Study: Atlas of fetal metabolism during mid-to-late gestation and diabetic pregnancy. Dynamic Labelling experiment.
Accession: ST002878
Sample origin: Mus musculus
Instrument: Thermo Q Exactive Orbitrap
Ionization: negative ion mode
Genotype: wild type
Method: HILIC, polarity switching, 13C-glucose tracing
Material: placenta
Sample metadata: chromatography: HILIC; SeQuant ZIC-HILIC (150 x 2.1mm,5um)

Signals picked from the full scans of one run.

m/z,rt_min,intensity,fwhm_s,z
481.986,8.10,7.6e4,10,-
362.949,8.10,7.4e4,13,-
201.050,8.10,5.9e4,23,-
210.985,8.10,5.5e4,30,-
346.975,8.10,5.0e4,20,-
448.111,8.10,4.6e4,30,-
791.054,8.10,4.5e4,13,-
267.957,8.10,4.4e4,23,-
340.996,8.10,4.0e4,17,-
323.076,8.10,3.9e4,17,-
166.013,8.10,3.9e4,26,-
226.959,8.10,3.6e4,13,-
195.977,8.10,3.5e4,20,-
192.989,8.10,3.0e4,27,-
159.065,8.10,2.3e4,42,-
145.122,8.10,1.7e4,46,-
125.023,8.10,1.5e4,30,-
173.044,8.10,1.5e4,46,-
201.076,8.10,1.5e4,36,-
290.966,8.15,1.7e5,20,-
351.098,8.15,1.5e5,26,-
589.020,8.15,1.3e5,17,-
463.976,8.15,1.3e5,14,-
241.959,8.15,1.2e5,26,-
138.978,8.15,1.1e5,30,-
198.052,8.15,9.6e4,20,-
239.033,8.15,9.0e4,13,-
202.071,8.15,8.8e4,36,-
78.955,8.15,7.0e4,26,-
168.989,8.15,6.1e4,26,-
140.070,8.15,5.4e4,30,-
246.072,8.15,4.8e4,20,-
604.994,8.15,4.3e4,10,-
281.951,8.15,3.1e4,23,-
107.024,8.15,2.6e4,49,-
331.070,8.15,2.5e4,114,-
304.539,8.15,2.3e4,20,-
189.076,8.15,2.3e4,36,-
276.082,8.15,2.3e4,17,-
106.506,8.15,2.2e4,16,-
171.999,8.15,2.0e4,17,-
107.049,8.15,2.0e4,928,-
114.957,8.15,1.5e4,43,-
124.039,8.15,1.4e4,46,-
139.050,8.15,1.4e4,60,-
180.003,8.21,1.8e5,26,-
231.026,8.21,7.9e4,20,-
163.023,8.21,5.3e4,20,-
103.002,8.21,5.0e4,52,-
425.996,8.21,4.8e4,16,-
606.031,8.21,4.7e4,23,-
323.060,8.21,4.2e4,17,-
228.061,8.21,3.6e4,20,-
303.093,8.21,2.9e4,16,-
228.027,8.21,2.8e4,23,-
402.993,8.21,2.4e4,20,-
495.099,8.21,2.4e4,20,-
96.983,8.21,2.3e4,65,-
431.036,8.21,2.2e4,13,-
400.988,8.26,1.7e5,16,-
275.943,8.26,1.7e5,16,-
105.018,8.26,1.5e5,16,-
335.964,8.26,1.1e5,10,-
134.924,8.26,1.1e5,30,-
422.970,8.26,1.0e5,16,-
141.007,8.26,8.7e4,26,-
663.045,8.26,6.6e4,13,-
373.920,8.26,6.1e4,13,-
498.965,8.26,5.2e4,13,-
221.059,8.26,5.1e4,20,-
291.082,8.26,4.7e4,10,-
316.042,8.26,4.4e4,20,-
148.042,8.26,3.3e4,23,-
152.934,8.26,2.7e4,23,-
355.040,8.26,2.6e4,16,-
96.963,8.26,2.1e4,27,-
140.916,8.32,1.6e5,26,-
622.066,8.32,1.5e5,16,1
266.087,8.32,1.4e5,20,-
326.987,8.32,1.3e5,13,-
545.978,8.32,1.1e5,16,-
232.020,8.32,8.5e4,23,-
523.997,8.32,6.9e4,13,-
520.946,8.32,5.7e4,13,-
395.901,8.32,4.7e4,20,-
618.923,8.32,4.7e4,13,-
260.124,8.32,4.1e4,20,-
350.048,8.32,3.7e4,16,-
368.050,8.32,3.3e4,26,-
371.016,8.32,3.2e4,13,-
348.969,8.32,2.7e4,16,-
370.029,8.32,2.7e4,16,-
364.064,8.32,2.6e4,13,-
238.893,8.32,2.1e4,20,-
379.928,8.37,1.3e5,20,-
118.012,8.37,1.2e5,13,-
493.878,8.37,3.2e4,20,-
303.933,8.37,3.0e4,47,-
252.972,8.42,9.6e4,13,-
238.976,8.42,9.2e4,16,-
